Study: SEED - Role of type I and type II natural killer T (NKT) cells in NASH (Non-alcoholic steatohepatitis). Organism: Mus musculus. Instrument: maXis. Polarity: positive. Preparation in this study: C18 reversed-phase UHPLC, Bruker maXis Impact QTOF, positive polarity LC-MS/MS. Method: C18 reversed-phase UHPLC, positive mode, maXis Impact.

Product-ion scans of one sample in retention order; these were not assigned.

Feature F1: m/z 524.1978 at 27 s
{(182.0815 100), (165.0549 91), (136.0761 72), (183.0844 11), (123.0442 10), (166.0586 9), (147.0446 8), (137.0792 8), (119.0496 4), (184.0869 1), (148.0481 1), (91.0552 1)}

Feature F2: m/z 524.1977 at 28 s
{(182.0814 100), (165.0549 79), (136.0760 68), (183.0845 11), (123.0440 10), (166.0581 9), (147.0439 8), (137.0790 5), (119.0492 5)}

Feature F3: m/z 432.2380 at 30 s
{(319.1541 100), (337.1647 38), (224.0808 32), (301.1431 23), (206.0706 23), (188.0592 15), (320.1562 13), (170.0490 9), (160.0641 7), (302.1320 6), (189.0442 5), (338.1673 5), (171.0330 4), (142.0549 3), (207.0584 3), (158.0519 3), (140.0383 3), (321.1585 3), (153.0236 3), (303.1301 3), (189.0653 2), (236.9994 2)}

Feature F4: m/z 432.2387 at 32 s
{(319.1546 100), (224.0808 36), (337.1655 33), (301.1439 24), (206.0703 22), (188.0598 20), (320.1573 17), (302.1277 9), (170.0499 9), (189.0439 7), (207.0539 7), (171.0319 5), (160.0647 5), (338.1677 5), (140.0394 3), (142.0549 3), (158.0497 3), (284.1170 3), (283.1325 2), (178.0750 2), (291.1593 2), (321.1569 2)}

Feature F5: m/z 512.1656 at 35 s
{(261.0280 100), (279.0393 78), (248.0787 41), (201.0088 22), (219.0168 20), (266.0926 19), (321.0489 18), (291.0378 15), (512.1703 15), (189.0082 14), (226.0476 14), (243.0174 14), (230.0704 14), (182.9967 13), (488.1993 12), (158.9946 12), (170.9957 12), (280.0425 12), (262.0292 11), (86.0977 11), (320.1021 11), (274.0442 10)}

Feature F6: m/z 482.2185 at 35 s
{(351.1245 100), (256.0506 88), (238.0387 55), (220.0266 33), (365.1035 31), (352.1259 26), (154.0858 16), (369.1315 15), (194.0513 12), (203.0524 11), (176.0408 10), (319.1509 9), (132.1024 8), (212.0595 8), (257.0517 8), (324.1138 8), (206.0704 7), (221.0331 7), (320.1578 7), (224.0853 6), (370.1157 6), (86.0971 5)}

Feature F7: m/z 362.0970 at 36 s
{(203.0529 100), (185.0426 24), (136.0748 6), (165.0543 6), (182.0829 5), (261.0273 3), (219.0173 3), (201.0076 3), (191.0385 2), (158.9960 2), (132.1025 2), (206.0701 2), (224.0815 2), (188.0606 2), (98.9748 2), (279.0414 2), (200.0428 2), (188.0356 2), (123.0453 2), (170.9985 1), (177.0063 1), (221.0602 1)}

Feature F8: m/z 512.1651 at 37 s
{(261.0276 100), (279.0384 69), (248.0803 40), (219.0182 36), (243.0181 29), (201.0086 28), (266.0903 20), (512.1667 20), (189.0081 18), (230.0687 17), (291.0415 17), (321.0489 16), (177.0069 15), (154.0848 14), (158.9998 13), (237.0271 12), (176.0644 12), (170.9985 11), (290.0901 10), (365.1038 9), (161.0160 9), (207.0211 8)}

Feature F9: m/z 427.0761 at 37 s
{(261.0278 100), (279.0394 81), (201.0079 73), (219.0169 54), (170.9976 45), (158.9975 36), (189.0081 36), (182.9966 34), (243.0187 32), (177.0070 22), (110.9761 21), (237.0285 20), (98.9763 19), (191.0396 19), (319.1576 16), (144.9811 15), (291.0395 13), (281.0738 12), (265.0219 10), (143.0009 10), (321.0512 9), (301.1438 9)}

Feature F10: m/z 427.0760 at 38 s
{(261.0278 100), (279.0377 68), (201.0068 52), (219.0174 50), (170.9966 43), (182.9976 41), (189.0066 41), (243.0189 37), (158.9986 32), (237.0285 24), (98.9766 21), (265.0241 17), (319.1561 16), (321.0484 16), (200.0436 16), (291.0393 15), (191.0412 15), (144.9813 15), (128.9846 14), (206.0712 12), (273.0318 11), (177.0056 10)}

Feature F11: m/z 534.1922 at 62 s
{(369.1124 100), (222.0442 68), (240.0544 60), (204.0328 28), (387.1239 27), (370.1148 22), (178.0540 12), (391.0959 12), (120.0813 10), (196.0642 8), (223.0487 8), (241.0584 7), (188.0688 7), (166.0859 7), (388.1282 7), (351.1017 6), (371.1137 3), (205.0372 3), (176.0388 3), (160.0454 3), (278.0572 3), (165.0217 2)}

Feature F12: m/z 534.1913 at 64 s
{(369.1121 100), (240.0544 64), (222.0435 61), (204.0332 29), (387.1225 22), (370.1144 20), (391.0952 12), (178.0545 10), (166.0855 9), (120.0816 7), (196.0634 6), (223.0461 6), (241.0576 6), (351.0989 5), (388.1261 5), (188.0683 5), (205.0362 4), (160.0428 3), (176.0384 3), (324.0927 2), (371.1166 2), (352.1050 2)}

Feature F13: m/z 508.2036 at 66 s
{(166.0863 100), (120.0813 99), (121.0848 13), (167.0893 11), (131.0490 5), (149.0611 4), (371.1485 3), (373.1358 3), (353.1331 2), (166.0549 2), (103.0543 2), (150.0650 2), (145.0469 1), (286.0182 1)}

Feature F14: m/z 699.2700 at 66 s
{(369.1124 100), (166.0867 47), (572.1383 40), (387.1223 28), (370.1156 21), (188.0684 13), (120.0810 13), (573.1409 12), (391.0938 12), (222.0436 10), (240.0551 9), (590.1518 8), (204.0334 6), (388.1258 5), (167.0900 5), (574.1466 3), (371.1165 3), (365.1054 2), (591.1484 2), (121.0863 2), (392.0948 2), (409.1063 2)}

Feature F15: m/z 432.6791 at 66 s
{(120.0810 100), (166.0872 86), (369.1136 75), (222.0435 63), (240.0546 48), (204.0334 35), (178.0545 24), (176.0145 21), (370.1137 15), (241.0566 13), (196.0637 10), (387.1180 10), (167.0876 10), (339.0782 8), (223.0469 8), (121.0859 8), (385.0894 7), (149.0610 6), (351.0984 6), (238.0166 6), (388.1210 5), (131.0489 5)}

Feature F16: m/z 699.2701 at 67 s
{(369.1119 100), (166.0871 49), (572.1395 35), (370.1162 24), (387.1232 22), (120.0807 13), (222.0437 12), (391.0957 12), (573.1421 11), (188.0686 11), (240.0535 8), (590.1505 7), (388.1237 5), (167.0897 5), (204.0342 4), (574.1473 3), (371.1169 2), (392.0925 2), (287.0755 2), (591.1475 2), (210.0509 2), (576.1318 2)}

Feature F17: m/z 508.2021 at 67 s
{(166.0866 100), (120.0812 80), (167.0900 11), (121.0850 8), (149.0597 5), (131.0484 4), (371.1440 3), (351.0854 2), (433.9552 2), (373.1324 2), (372.1527 2), (103.0558 2), (337.1111 1)}

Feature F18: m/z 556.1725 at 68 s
{(391.0948 100), (388.0865 16), (166.0852 15), (392.0992 12), (409.1027 11), (188.0690 10), (120.0780 6), (244.0289 4), (410.1010 4), (210.0484 3), (389.0864 3), (393.0906 3)}

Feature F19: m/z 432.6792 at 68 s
{(120.0811 100), (222.0438 90), (166.0858 87), (369.1112 84), (240.0551 76), (178.0535 25), (204.0341 23), (196.0645 17), (176.0160 16), (223.0447 14), (121.0828 14), (370.1167 13), (387.1207 12), (160.0448 11), (167.0910 10), (241.0560 9), (176.0373 9), (385.0844 8), (149.0594 6), (351.1088 6), (220.0023 6), (339.0821 5)}

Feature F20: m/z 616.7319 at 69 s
{(166.0873 100), (572.1396 73), (120.0809 55), (391.0955 53), (540.0070 37), (188.0687 36), (573.1401 23), (392.1004 14), (590.1490 12), (167.0905 12), (558.0187 12), (477.9917 11), (373.1368 10), (475.9885 8), (415.9681 7), (455.9870 7), (393.9708 7), (222.0427 6), (574.1412 6), (409.1034 6), (413.9804 6), (596.1689 6)}

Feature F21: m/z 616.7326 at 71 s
{(166.0865 100), (572.1378 81), (391.0941 65), (120.0803 58), (540.0077 41), (188.0682 40), (573.1420 35), (590.1488 17), (477.9897 16), (558.0175 15), (222.0467 15), (455.9861 12), (373.1338 11), (392.0904 10), (393.9670 9), (596.1670 9), (167.0914 9), (409.1009 8), (475.9983 6), (415.9586 6), (351.9609 6), (591.1506 5)}

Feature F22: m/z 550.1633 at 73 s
{(385.0848 100), (120.0809 52), (238.0168 48), (176.0158 47), (210.0500 44), (188.0686 43), (339.0823 36), (367.0734 29), (388.0885 27), (222.0215 23), (386.0853 18), (391.0958 16), (383.0862 16), (166.0846 14), (220.0031 10), (294.0314 9), (337.0871 8), (409.1096 8), (323.0825 6), (211.0514 6), (340.0633 6), (340.0898 6)}

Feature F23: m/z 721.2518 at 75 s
{(188.0687 100), (391.0942 69), (388.0860 49), (392.1029 16), (210.0518 14), (166.0865 10), (578.1532 10), (120.0801 8), (390.0895 7), (389.0894 6), (189.0702 5), (405.0744 5), (594.1266 5), (409.1033 4), (406.0806 3), (397.0932 3), (572.1509 3), (365.1003 3), (396.0760 3)}

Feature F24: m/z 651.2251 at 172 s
{(447.1359 100), (188.0710 45), (261.0545 37), (448.1414 32), (279.0656 29), (205.0977 24), (243.0434 19), (430.1070 18), (402.1114 16), (469.1181 15), (189.0757 12), (428.8554 12), (227.0760 10), (466.1060 10), (316.0614 9), (503.0871 7), (146.0615 7), (334.0762 7), (262.0532 6), (206.1012 5), (280.0764 4), (446.8684 4)}

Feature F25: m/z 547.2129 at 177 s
{(188.0710 100), (205.0971 27), (189.0745 12), (146.0598 12), (159.0924 6), (206.1008 4), (132.0813 2), (170.0588 2), (147.0622 2), (261.0563 1), (144.0809 1)}

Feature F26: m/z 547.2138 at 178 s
{(188.0707 100), (205.0978 35), (189.0746 14), (146.0605 12), (159.0932 4), (206.0984 4), (132.0813 3), (170.0583 2), (144.0793 2), (503.0995 2), (261.0522 1)}

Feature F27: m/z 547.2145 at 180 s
{(188.0708 100), (205.0968 29), (189.0736 11), (146.0608 10), (159.0927 5), (206.1002 3), (144.0813 3), (132.0793 3), (130.0640 2), (279.0679 2)}

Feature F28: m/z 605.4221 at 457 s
{(605.4218 100), (380.8618 5)}

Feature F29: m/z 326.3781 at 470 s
{(326.3786 100), (186.2203 16)}

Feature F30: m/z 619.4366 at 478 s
{(619.4382 100), (540.0060 61), (477.9890 23), (558.0150 21), (393.9703 13), (415.9741 11), (413.9720 11), (455.9902 10), (475.9896 10), (541.0062 9), (331.9557 6), (478.9835 5), (559.0207 4), (291.9415 4), (428.8493 3), (395.9580 3), (283.2667 3), (290.9319 3)}

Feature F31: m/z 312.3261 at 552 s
{(312.3272 100), (88.0754 12)}

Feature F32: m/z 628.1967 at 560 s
{(355.0707 100), (223.0632 54), (299.0612 52), (356.0717 45), (285.0099 35), (371.1003 28), (225.0440 25), (359.0287 23), (357.0660 20), (300.0645 15), (281.0527 14), (73.0483 12), (429.0881 12), (224.0640 11), (286.0101 11), (266.9974 10), (167.0553 10), (373.0922 10), (297.0831 10), (372.1019 9), (360.0295 8), (207.0321 7)}

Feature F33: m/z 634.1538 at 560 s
{(634.1534 100), (357.0692 27), (358.0676 18), (223.0633 13), (356.0693 13), (287.0086 13), (225.0562 13), (224.0635 11), (301.0604 11), (299.0597 9), (365.1040 8), (300.0660 8), (355.0668 8), (285.0064 7), (226.0546 7), (373.0995 6), (227.0410 6), (302.0576 6), (288.0033 6), (631.3969 5), (359.0626 5), (207.0308 5)}

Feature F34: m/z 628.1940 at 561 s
{(355.0695 100), (223.0636 55), (285.0098 41), (299.0608 40), (356.0708 30), (359.0290 25), (371.1012 20), (225.0435 19), (357.0668 19), (281.0510 17), (224.0639 13), (300.0628 12), (266.9995 11), (429.0882 10), (73.0471 9), (341.0168 9), (149.0452 8), (360.0288 8), (287.0084 7), (91.0587 7), (301.0618 7), (297.0791 6)}

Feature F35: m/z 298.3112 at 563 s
{(298.3112 100), (298.3453 14)}

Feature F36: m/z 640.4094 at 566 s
{(640.4111 100), (87.0434 13), (365.1060 10), (617.9023 6), (460.8016 4)}

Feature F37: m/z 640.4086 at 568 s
{(640.4095 100), (365.1056 20), (617.9128 12), (87.0441 11), (311.2959 5)}

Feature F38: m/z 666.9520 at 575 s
{(87.0454 100), (646.9428 43), (365.1067 35), (145.0895 26), (417.2563 19)}

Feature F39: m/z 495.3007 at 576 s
{(495.2997 100), (158.9625 3)}

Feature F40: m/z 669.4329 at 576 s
{(669.4324 100), (87.0456 13), (365.1062 10), (145.0864 5), (399.2430 4), (203.0538 4), (646.9417 3)}

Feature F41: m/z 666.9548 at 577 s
{(87.0448 100), (647.4393 25), (365.1080 24), (646.4260 23), (203.1252 23), (664.4565 20)}

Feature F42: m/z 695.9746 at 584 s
{(87.0450 100), (365.1006 52), (475.2834 22), (261.1709 16)}

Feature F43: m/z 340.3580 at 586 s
{(340.3570 100), (88.0760 15)}

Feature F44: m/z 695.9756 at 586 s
{(87.0456 100), (365.1083 44), (185.0429 28), (203.0605 28), (203.1298 25), (675.4355 24), (675.9520 24), (475.2911 24), (693.4585 23)}

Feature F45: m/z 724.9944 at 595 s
{(87.0455 100), (365.1080 24), (203.1222 20), (704.4644 16), (117.0922 10), (591.3754 10), (704.9778 10), (145.0860 8)}

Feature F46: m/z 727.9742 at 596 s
{(727.9770 100), (87.0455 16), (725.8203 8), (725.4904 8), (365.1059 7), (417.2463 5), (726.1650 5), (724.8207 4), (725.1556 4), (261.1702 4), (203.1286 4), (319.2136 4), (704.9806 3), (88.0496 3), (362.8280 3)}

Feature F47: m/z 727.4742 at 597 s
{(727.4755 100), (87.0464 9), (365.1070 8), (203.1281 8), (725.8242 6), (725.4741 4), (704.9754 3)}

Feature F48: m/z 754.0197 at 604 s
{(87.0450 100), (365.1042 78), (203.1301 46), (233.1751 25), (200.1191 24), (145.0861 19), (733.9932 17), (733.5038 16)}

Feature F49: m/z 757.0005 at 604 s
{(756.9986 100), (87.0456 21), (365.1055 15), (203.1313 4), (366.1117 4), (200.1236 4), (81.0328 3), (733.9935 3)}

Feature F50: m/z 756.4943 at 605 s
{(756.4960 100), (87.0448 13), (365.1084 9), (203.1291 5), (200.1204 4), (733.4869 4), (733.9937 3), (754.5212 2), (81.0326 2)}

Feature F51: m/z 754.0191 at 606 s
{(87.0454 100), (365.1039 80), (203.1274 34), (341.1931 23), (200.1187 22), (261.1717 19), (533.3326 19), (366.1082 19)}

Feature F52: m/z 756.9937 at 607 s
{(756.9995 100), (365.1053 22), (87.0457 18), (203.1311 6), (733.9900 5), (365.0571 5)}

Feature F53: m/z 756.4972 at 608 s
{(756.5000 100), (365.1048 23), (87.0446 9), (733.5056 8), (733.9974 7), (203.1273 7), (200.1200 4)}

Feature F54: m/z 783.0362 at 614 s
{(87.0463 100), (365.1046 36), (203.1283 30), (145.0884 22), (200.1184 20), (261.1685 18), (255.1595 17), (117.0927 14), (107.9705 11)}

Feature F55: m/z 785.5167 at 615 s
{(785.5167 100), (87.0459 15), (365.1046 11), (203.1290 9), (200.1246 4), (319.2144 3), (762.5129 3), (783.5455 3)}

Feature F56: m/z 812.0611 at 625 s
{(87.0458 100), (365.1078 51), (203.1263 28), (145.0863 17), (200.1218 15), (261.1732 14), (117.0857 14), (791.5255 12), (341.1965 12), (204.1339 11), (812.0559 11), (792.0355 11)}

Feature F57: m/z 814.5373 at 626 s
{(814.5365 100), (365.1065 17), (87.0443 16), (203.1298 8), (200.1206 5), (261.1672 4), (417.2515 4), (175.1321 3), (287.1878 3)}

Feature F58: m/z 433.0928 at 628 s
{(365.1070 100), (203.0529 51), (185.0421 21), (90.9772 15), (158.9655 13), (366.1133 10), (226.9496 5), (184.8904 4), (162.0524 4)}

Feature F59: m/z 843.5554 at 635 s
{(843.5563 100), (365.1067 20), (87.0453 16), (200.1220 9), (841.5842 6), (366.1112 5), (841.0741 4), (203.1287 4), (226.9493 4), (261.1715 3), (417.2469 3), (145.0884 3), (341.1986 3), (841.2398 3)}

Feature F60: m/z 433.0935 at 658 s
{(365.1074 100), (203.0527 52), (90.9779 27), (185.0419 25), (158.9649 24), (366.1080 15), (226.9536 11), (162.9975 5), (184.8907 5), (104.9959 4), (204.0535 4), (230.9884 3), (135.0011 3)}

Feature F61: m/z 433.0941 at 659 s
{(365.1059 100), (203.0526 51), (158.9658 25), (90.9772 25), (185.0430 18), (226.9525 12), (366.1083 10), (162.9995 7), (184.8874 6), (204.0527 3), (129.9895 3)}

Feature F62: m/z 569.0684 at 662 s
{(158.9651 100), (365.1053 96), (226.9517 79), (90.9767 39), (203.0520 27), (366.1086 25), (387.0872 14), (185.0415 14), (310.3122 12), (165.0128 7), (283.2769 7), (225.0308 7), (282.2754 5)}

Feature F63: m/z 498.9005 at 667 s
{(365.1063 100), (203.0526 47), (158.9648 43), (90.9774 31), (226.9526 26), (185.0416 22), (366.1085 16), (160.0332 5), (365.0214 4), (162.0509 4), (129.9877 3)}
